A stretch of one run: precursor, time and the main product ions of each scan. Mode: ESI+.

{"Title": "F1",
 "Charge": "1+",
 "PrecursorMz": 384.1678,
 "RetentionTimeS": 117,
 "peak_list": {"146.0269": 100, "100.0219": 41, "254.1498": 12, "89.0603": 9, "384.1692": 7, "380.6870": 6, "147.0303": 6, "210.9991": 5, "162.2014": 5, "342.9482": 5, "133.0859": 4, "54.9331": 4, "91.8873": 4, "111.9682": 4, "81.0436": 3}}

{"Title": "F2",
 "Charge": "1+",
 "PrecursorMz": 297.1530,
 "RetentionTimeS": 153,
 "peak_list": {"237.1207": 100, "109.0653": 71, "95.0496": 64, "99.0445": 58, "74.0970": 57, "111.0806": 44, "81.0706": 43, "279.0858": 41, "293.8993": 40, "118.9731": 38, "91.8878": 38, "276.0574": 36, "93.0105": 33, "71.0592": 31, "61.8966": 28}}

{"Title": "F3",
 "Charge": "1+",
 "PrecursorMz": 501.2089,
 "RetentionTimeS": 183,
 "peak_list": {"501.2093": 100, "91.8880": 14, "86.0969": 10, "233.0759": 9, "262.7802": 8, "407.7420": 7, "364.4276": 7, "128.8322": 7, "207.7913": 7, "91.8956": 6, "69.8933": 5}}

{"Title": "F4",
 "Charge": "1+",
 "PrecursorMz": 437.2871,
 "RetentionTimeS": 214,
 "peak_list": {"437.2869": 100, "91.8878": 12, "419.2762": 9, "149.0232": 9, "160.9485": 8, "176.9222": 7, "219.1550": 6}}

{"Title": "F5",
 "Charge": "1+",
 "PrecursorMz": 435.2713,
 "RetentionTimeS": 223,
 "peak_list": {"435.2711": 100, "91.8882": 13, "164.1541": 8, "394.2969": 8, "90.9772": 8, "93.0703": 8, "282.1776": 7, "108.0340": 7, "63.0703": 7, "288.1311": 7, "97.1015": 7, "68.0361": 6, "83.9068": 6, "63.9367": 6, "60.0294": 6, "56.0438": 6}}

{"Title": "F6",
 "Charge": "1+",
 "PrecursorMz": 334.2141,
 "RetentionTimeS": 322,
 "peak_list": {"206.1150": 100, "334.2138": 21, "220.1305": 13, "81.0191": 6, "89.0601": 6, "150.0634": 5, "94.0268": 5, "90.9773": 3, "217.1422": 3}}

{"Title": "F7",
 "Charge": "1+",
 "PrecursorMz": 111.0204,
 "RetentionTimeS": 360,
 "peak_list": {"87.0045": 100, "88.0047": 75, "89.0024": 41, "97.0099": 33, "98.0076": 13, "77.9993": 10, "96.0097": 10, "72.9377": 4, "90.9482": 3}}

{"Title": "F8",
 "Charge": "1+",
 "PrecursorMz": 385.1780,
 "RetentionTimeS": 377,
 "peak_list": {"385.1779": 100, "90.9771": 23, "317.2066": 20, "91.8883": 8, "283.3399": 7, "176.8081": 7, "138.9551": 6, "132.9934": 6, "82.0187": 5}}

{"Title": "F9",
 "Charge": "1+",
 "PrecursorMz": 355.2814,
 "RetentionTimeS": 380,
 "peak_list": {"355.2817": 100, "90.9772": 38, "220.9348": 16, "184.0733": 13, "288.9426": 6, "264.2680": 5, "277.9573": 5, "274.1417": 5, "252.1371": 5, "58.9827": 5, "330.0357": 5}}

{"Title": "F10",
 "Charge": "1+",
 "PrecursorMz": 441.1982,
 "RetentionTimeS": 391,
 "peak_list": {"373.2110": 100, "374.2144": 30, "375.2181": 3}}

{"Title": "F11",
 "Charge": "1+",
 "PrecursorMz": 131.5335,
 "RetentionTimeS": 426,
 "peak_list": {"88.0047": 100, "97.0099": 47, "89.0024": 45, "115.9643": 36, "98.0076": 22, "117.9597": 15, "100.0143": 5, "116.9720": 5, "78.9994": 3}}

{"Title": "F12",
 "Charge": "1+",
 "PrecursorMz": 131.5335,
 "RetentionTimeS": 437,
 "peak_list": {"88.0047": 100, "97.0099": 52, "89.0024": 49, "115.9643": 36, "98.0076": 23, "117.9597": 19, "100.0142": 5, "116.9719": 4, "78.9995": 4, "86.0968": 3, "111.0205": 3}}

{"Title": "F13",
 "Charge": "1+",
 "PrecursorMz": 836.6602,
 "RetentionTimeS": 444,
 "peak_list": {"184.0732": 100, "264.2687": 40, "86.0969": 26, "91.8879": 22, "185.0769": 8, "458.4335": 8, "631.3839": 7, "750.3500": 7, "84.8658": 6, "382.0039": 6, "283.8367": 6, "422.4377": 6, "119.1047": 6, "106.9841": 6, "207.9761": 6, "250.8743": 6, "64.9965": 5, "148.8558": 5, "91.9717": 5, "70.9873": 5, "67.0548": 5}}

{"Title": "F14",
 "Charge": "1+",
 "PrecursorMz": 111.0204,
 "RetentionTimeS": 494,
 "peak_list": {"88.0047": 100, "89.0024": 44, "97.0099": 40, "98.0076": 17}}

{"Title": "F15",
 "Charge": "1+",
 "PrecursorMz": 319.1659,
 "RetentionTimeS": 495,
 "peak_list": {"319.1662": 100, "184.8889": 32, "90.9771": 11, "91.8875": 8, "252.8762": 6, "250.9148": 3, "232.9934": 3, "190.8824": 3, "81.0936": 2, "84.9764": 2, "79.0685": 2, "101.9267": 2, "68.0677": 2, "54.9864": 2, "63.0434": 2}}

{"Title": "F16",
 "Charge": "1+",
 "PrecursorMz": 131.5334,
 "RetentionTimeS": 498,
 "peak_list": {"88.0046": 100, "89.0023": 45, "115.9641": 37, "97.0098": 22, "117.9595": 16, "98.0075": 10, "78.9994": 5, "100.0141": 4, "116.9719": 4}}

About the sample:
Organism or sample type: Homo sapiens
Instrument: Q Exactive
Study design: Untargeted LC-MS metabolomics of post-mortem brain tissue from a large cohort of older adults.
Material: brain tissue
Dataset: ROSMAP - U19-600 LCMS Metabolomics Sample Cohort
